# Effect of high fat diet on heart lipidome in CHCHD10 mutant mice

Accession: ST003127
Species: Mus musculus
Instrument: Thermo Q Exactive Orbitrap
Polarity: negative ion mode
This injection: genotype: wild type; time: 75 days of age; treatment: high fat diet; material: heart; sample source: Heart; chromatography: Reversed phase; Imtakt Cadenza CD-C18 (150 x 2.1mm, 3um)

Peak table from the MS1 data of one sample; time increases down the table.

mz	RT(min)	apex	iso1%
235.9262	21.35	6.4e4	-
804.3752	21.35	5.6e4	-
787.6585	21.35	5.0e4	-
811.6274	21.35	4.8e4	-
874.5964	21.37	2.8e5	51
627.5327	21.37	2.2e5	-
893.6682	21.37	1.6e5	77
769.3538	21.37	1.2e5	-
942.5839	21.37	7.4e4	60
898.5938	21.37	5.5e4	50
820.6469	21.39	5.8e5	55
602.8923	21.39	1.6e5	49
312.1724	21.39	1.5e5	-
600.5132	21.39	7.5e4	-
254.0648	21.39	7.0e4	-
962.6902	21.39	6.4e4	76
888.6328	21.39	6.2e4	-
896.6800	21.41	8.2e4	52
713.6064	21.41	6.1e4	49
754.3581	21.41	5.6e4	49
780.3741	21.43	9.8e4	44
1057.7486	21.43	4.9e4	75
875.6610	21.45	8.5e4	-
687.5893	21.45	5.0e4	-
1217.7985	21.47	1.1e5	-
1213.7660	21.49	8.9e4	72
1139.7535	21.49	6.2e4	72
898.6906	21.49	5.8e4	50
876.6119	21.51	1.1e5	54
1086.7289	21.51	9.3e4	49
893.6032	21.51	7.8e4	45
757.6247	21.51	5.5e4	71
1036.7370	21.51	5.0e4	-
1018.7425	21.53	4.3e5	59
737.4906	21.53	1.5e5	46
779.6523	21.53	1.3e5	41
753.4092	21.53	8.9e4	49
1031.7332	21.53	8.4e4	56
596.5632	21.53	6.3e4	-
789.5198	21.53	6.1e4	-
786.6027	21.53	5.7e4	-
886.7511	21.53	5.6e4	-
1467.9813	21.53	5.4e4	-
1191.7834	21.55	3.8e5	67
644.5962	21.55	2.4e5	49
752.5511	21.55	2.3e5	60
717.4324	21.55	1.8e5	44
904.7450	21.55	7.9e4	67
918.7603	21.55	7.8e4	68
396.1464	21.55	7.3e4	-
769.4649	21.55	7.1e4	40
836.6171	21.55	7.0e4	-
932.7735	21.55	6.5e4	-
1000.7369	21.55	6.4e4	72
727.4622	21.55	6.2e4	66
733.4961	21.55	6.1e4	-
900.6551	21.55	6.0e4	-
841.5702	21.56	1.4e5	46
830.6747	21.56	8.4e4	-
1033.7480	21.58	3.7e5	74
824.5803	21.58	2.1e5	51
622.5782	21.58	1.5e5	44
1026.7535	21.58	1.0e5	55
1218.8028	21.58	8.1e4	54
670.5998	21.58	7.8e4	-
892.5649	21.58	6.9e4	-
905.6596	21.58	5.9e4	-
875.5989	21.58	4.8e4	-
888.6708	21.60	4.9e5	56
885.7071	21.60	3.8e5	61
798.5641	21.60	2.0e5	42
815.5540	21.60	1.5e5	40
763.5069	21.60	9.5e4	55
944.7734	21.60	6.2e4	-
880.6469	21.60	5.8e4	-
886.5530	21.60	5.2e4	-
760.5978	21.60	4.8e4	-
819.5873	21.60	4.8e4	-
618.5812	21.62	3.6e5	48
938.6866	21.62	2.3e5	60
864.6646	21.62	1.0e5	46
743.4478	21.62	1.0e5	46
723.5799	21.62	6.0e4	-
814.5492	21.62	4.8e4	-
665.6506	21.62	4.8e4	-
872.6395	21.64	6.0e5	56
874.7002	21.64	4.6e5	50
891.6858	21.64	1.4e5	47
805.6700	21.64	1.2e5	49
848.6949	21.64	1.2e5	-
720.3715	21.64	1.1e5	-
910.6615	21.64	1.0e5	-
834.6471	21.64	8.7e4	-
686.5780	21.64	6.2e4	-
1464.9627	21.64	6.2e4	-
1068.7576	21.64	5.7e4	-
665.5339	21.64	5.4e4	-
1080.6422	21.66	9.8e4	70
894.6215	21.66	5.8e4	-
902.6963	21.66	5.7e4	-
1139.8765	21.66	4.8e4	82
995.6671	21.68	6.0e5	50
799.6645	21.68	4.8e5	67
1007.7331	21.68	4.1e5	67
749.5889	21.68	3.3e5	60
911.6615	21.68	1.8e5	50
1000.7717	21.68	1.5e5	59
1013.6603	21.68	1.4e5	33
973.6723	21.68	6.7e4	72
1079.6285	21.68	5.7e4	-
1057.6369	21.68	5.4e4	-
1063.6559	21.70	1.4e5	56
1004.6188	21.70	1.1e5	69
1011.6391	21.70	8.9e4	-
214.9258	21.70	8.6e4	-
860.6264	21.70	6.6e4	-
1072.6042	21.70	5.2e4	66
758.6084	21.72	5.3e5	47
917.6509	21.72	3.2e5	58
782.6075	21.72	3.0e5	45
943.6519	21.72	1.9e5	-
989.6507	21.72	1.3e5	56
1147.7808	21.72	7.6e4	87
826.5952	21.72	6.1e4	-
1072.7608	21.72	5.6e4	74
1012.6570	21.74	2.8e5	-
985.6375	21.74	1.2e5	59
879.6889	21.74	1.0e5	21
1046.6325	21.74	8.4e4	68
740.6438	21.74	5.3e4	-
961.6595	21.76	2.7e5	54
1052.7701	21.76	2.2e5	63
934.6404	21.76	1.7e5	55
1029.6469	21.76	7.6e4	58
1019.6184	21.76	5.1e4	47
1053.6267	21.76	5.1e4	-
914.6879	21.78	3.9e5	58
1002.7518	21.78	8.2e4	53
1002.6290	21.78	7.1e4	58
807.4254	21.78	4.8e4	-
872.6849	21.80	4.5e5	49
890.6761	21.80	1.1e5	-
826.6789	21.80	5.2e4	48
1463.9600	21.80	4.8e4	-
700.6026	21.82	2.3e5	-
826.6352	21.82	1.4e5	51
1057.7493	21.82	1.4e5	71
778.6193	21.82	7.1e4	46
940.6698	21.82	6.3e4	-
725.6068	21.82	4.7e4	-
784.6240	21.84	1.2e5	45
640.5900	21.86	3.9e5	46
657.5809	21.86	3.0e5	46
765.6263	21.86	1.1e5	51
701.6061	21.88	5.2e5	43
684.6162	21.88	4.9e5	48
800.6194	21.88	3.9e5	54
850.6344	21.88	3.0e5	48
674.5874	21.88	1.4e5	51
1083.7655	21.88	1.1e5	71
791.6414	21.88	7.4e4	50
774.6020	21.88	6.7e4	44
868.6078	21.88	5.0e4	78
771.6400	21.90	1.7e5	55
984.7444	21.90	1.3e5	62
699.5897	21.90	5.7e4	-
721.6119	21.92	1.4e5	41
720.5770	21.92	1.4e5	46
606.5815	21.92	7.5e4	39
731.4492	21.92	5.1e4	-
704.6214	21.94	1.9e5	47
846.6586	21.98	3.8e5	58
746.5938	21.98	2.2e5	52
632.5975	21.98	1.2e5	57
863.7151	21.98	8.5e4	-
757.4649	21.98	6.4e4	49
924.6763	22.00	2.1e5	72
792.5859	22.00	7.4e4	51
793.4418	22.00	5.1e4	-
873.7103	22.02	5.2e5	46
705.5775	22.02	1.0e5	-
941.7024	22.02	9.8e4	48
717.7141	22.02	5.2e4	52
751.5688	22.02	5.1e4	-
627.5613	22.04	3.8e5	37
1059.7654	22.04	1.0e5	77
492.1096	22.04	9.8e4	22
630.5632	22.04	9.1e4	-
865.6692	22.08	5.2e4	60
1123.7811	22.10	1.9e5	71
848.6786	22.10	1.9e5	50
1094.7270	22.10	1.1e5	70
1149.7965	22.10	1.0e5	75
983.7344	22.10	1.0e5	-
754.6578	22.10	8.9e4	49
658.5834	22.10	7.3e4	-
744.6282	22.10	6.3e4	-
1028.7705	22.12	4.5e5	68
797.3837	22.12	2.0e5	39
602.8925	22.12	1.6e5	48
340.2034	22.12	1.2e5	-
1077.7365	22.12	1.1e5	75
601.8966	22.12	8.2e4	-
600.8965	22.12	7.3e4	-
741.6369	22.12	6.3e4	44
1120.7430	22.12	6.0e4	76
986.7598	22.12	5.8e4	56
298.1566	22.12	5.3e4	-
1096.7588	22.12	5.2e4	-
634.8821	22.14	3.1e5	45
1054.7859	22.14	2.2e5	75
633.8862	22.14	1.5e5	-
632.8874	22.14	1.4e5	-
782.3893	22.14	1.2e5	62
1193.7993	22.14	1.1e5	80
396.1464	22.14	1.0e5	-
746.5154	22.14	8.9e4	58
410.1622	22.14	8.8e4	24
379.1564	22.14	6.6e4	-
393.1722	22.14	6.3e4	30
786.3853	22.14	6.3e4	-
1103.7524	22.14	5.7e4	87
570.9021	22.14	5.6e4	47
299.9194	22.14	4.9e4	-
771.4800	22.16	2.6e5	57
791.5397	22.16	2.1e5	-
806.5979	22.16	1.8e5	61
745.6322	22.16	1.1e5	62
814.6313	22.16	7.0e4	53
846.6794	22.16	6.1e4	-
944.7762	22.16	5.0e4	64
1065.9960	22.16	4.9e4	-
833.7005	22.18	1.5e5	59
807.4578	22.18	1.5e5	55
958.7912	22.18	1.4e5	63
972.8061	22.18	1.2e5	66
986.8222	22.18	8.7e4	66
781.5098	22.18	7.4e4	78
424.1780	22.18	6.8e4	-
646.6120	22.20	3.6e5	46
784.6232	22.20	2.8e5	37
715.6204	22.20	2.5e5	46
728.6445	22.20	9.0e4	47
735.6277	22.20	7.7e4	-
859.5279	22.20	6.8e4	-
890.6865	22.22	3.2e5	53
698.6308	22.22	3.1e5	42
916.7019	22.22	2.8e5	58
1367.9018	22.22	1.8e5	79
765.5221	22.22	1.4e5	-
688.6028	22.22	1.3e5	31
907.6783	22.22	7.7e4	-
676.6260	22.22	6.9e4	-
1515.9311	22.22	6.5e4	90
858.7067	22.22	6.0e4	-
755.4945	22.22	5.8e4	-
497.1678	22.22	5.6e4	-
654.6048	22.22	4.9e4	-
1493.9489	22.24	2.9e5	94
758.6075	22.24	2.4e5	46
780.5831	22.24	1.9e5	51
745.4632	22.24	1.9e5	49
781.4403	22.24	1.5e5	44
932.7763	22.24	1.2e5	74
718.6386	22.24	1.1e5	44
624.5937	22.24	8.3e4	49
788.5479	22.24	7.5e4	-
1304.1949	22.24	7.0e4	118
744.5907	22.24	5.6e4	-
1418.9222	22.24	5.5e4	-
407.1876	22.24	5.1e4	-
958.6825	22.24	4.8e4	-
833.5113	22.24	4.8e4	-
620.5968	22.26	6.1e5	37
734.5923	22.26	4.9e5	46
1565.9575	22.26	4.1e5	74
1085.7806	22.26	1.4e5	77
946.7919	22.26	1.4e5	-
807.6835	22.26	1.3e5	66
786.6347	22.26	1.1e5	62
918.7596	22.26	6.6e4	-
718.5755	22.26	5.6e4	-
1072.7563	22.26	4.8e4	-
1004.7702	22.28	4.1e5	70
760.6080	22.28	3.7e5	46
870.7054	22.28	8.0e4	53
248.9220	22.28	6.6e4	-
933.6928	22.28	4.7e4	-
887.7240	22.29	3.6e5	55
1030.7853	22.29	2.5e5	70
650.6103	22.29	1.4e5	47
904.7126	22.29	8.5e4	56
1417.9160	22.29	6.1e4	-
1393.9178	22.33	2.5e5	87
1569.9769	22.33	1.2e5	89
1419.9339	22.35	2.7e5	89
1541.9492	22.35	1.3e5	88
1006.7818	22.35	1.1e5	61
1467.9300	22.37	5.6e5	86
980.7699	22.37	1.6e5	58
1061.7802	22.37	9.8e4	56
1530.9253	22.37	9.5e4	88
1552.9084	22.37	9.1e4	77
1491.9285	22.37	8.1e4	88
755.6537	22.37	5.7e4	46
1012.7712	22.39	5.6e5	57
265.1480	22.39	1.3e5	-
1536.9228	22.39	6.8e4	42
828.6497	22.41	3.6e5	52
738.6625	22.41	9.7e4	40
696.6428	22.41	7.8e4	-
793.6570	22.41	6.7e4	53
726.5617	22.41	6.0e4	44
789.7705	22.41	5.5e4	55
985.7481	22.43	2.4e5	67
723.6262	22.43	1.4e5	45
1580.9365	22.43	1.4e5	93
1585.9352	22.43	1.1e5	133
706.6356	22.45	5.2e5	48
685.6111	22.45	2.0e5	40
374.2451	22.45	7.0e4	-
373.9946	22.45	6.1e4	45
1496.2201	22.45	5.7e4	-
1029.7738	22.45	5.5e4	-
702.6182	22.45	5.3e4	64
1195.8145	22.45	5.0e4	70
451.2918	22.45	4.9e4	-
669.6238	22.47	4.0e5	21
729.6366	22.47	2.0e5	51
747.4798	22.47	1.9e5	69
1533.9229	22.47	1.3e5	96
1011.7643	22.49	4.0e5	-
1433.9471	22.49	1.6e5	131
759.7601	22.49	1.2e5	63
960.8052	22.49	1.2e5	-
1369.9178	22.49	1.1e5	79
974.8217	22.49	9.5e4	50
1065.7970	22.49	5.5e4	-
634.6120	22.51	2.2e5	45
748.6070	22.51	1.3e5	47
988.7731	22.51	1.1e5	75
946.7903	22.51	1.1e5	-
763.6038	22.51	9.8e4	60
1015.7925	22.51	8.6e4	-
932.7743	22.51	5.4e4	-
1579.9138	22.51	5.0e4	-
748.9854	22.51	5.0e4	-
1063.7923	22.51	4.9e4	86
1056.8007	22.53	4.2e5	65
1443.9307	22.53	2.3e5	73
1571.9937	22.53	9.8e4	94
1127.8094	22.53	6.7e4	80
1483.9645	22.53	5.2e4	90
664.6244	22.55	1.1e5	-
735.4793	22.57	1.3e5	129
1266.9856	22.59	1.4e5	-
1485.9119	22.59	1.2e5	-
875.8441	22.59	1.2e5	-
665.6243	22.59	8.9e4	-
1449.2107	22.61	5.8e5	54
1447.7200	22.61	5.0e5	120
1453.9894	22.61	4.4e5	-
779.5985	22.61	4.2e5	58
362.1198	22.61	2.1e5	-
361.8728	22.61	1.2e5	-
407.2809	22.61	1.2e5	-
1546.8786	22.61	1.2e5	107
1390.8811	22.61	1.2e5	-
1475.4222	22.61	1.1e5	-
362.3702	22.61	1.0e5	-
1448.2591	22.63	1.9e5	-
1449.3754	22.63	1.9e5	80
1447.5057	22.63	1.5e5	-
1432.9371	22.63	1.4e5	-
233.1543	22.63	1.4e5	-
1531.9214	22.63	7.5e4	-
1032.8013	22.65	2.8e5	73
849.4690	22.65	1.6e5	-
1404.9040	22.65	1.1e5	-
1418.9253	22.65	9.4e4	-
736.4866	22.67	3.9e5	101
748.4853	22.67	1.6e5	110
1487.9252	22.67	1.2e5	-
1118.6971	22.67	8.7e4	-
720.6515	22.69	1.8e5	-
682.6356	22.70	3.4e5	45
695.4657	22.70	7.9e4	-
368.4979	22.70	6.4e4	-
726.6611	22.72	1.1e5	35
1409.9545	22.72	7.0e4	-
1435.9660	22.74	5.8e5	90
684.6065	22.74	4.0e5	59
648.6270	22.74	3.8e5	42
678.6403	22.74	2.4e5	61
236.1055	22.74	1.4e5	-
297.2429	22.74	6.3e4	-
636.8784	22.74	5.2e4	-
1040.8010	22.76	3.2e5	42
1461.9805	22.76	2.7e5	103
1550.0019	22.76	1.8e5	79
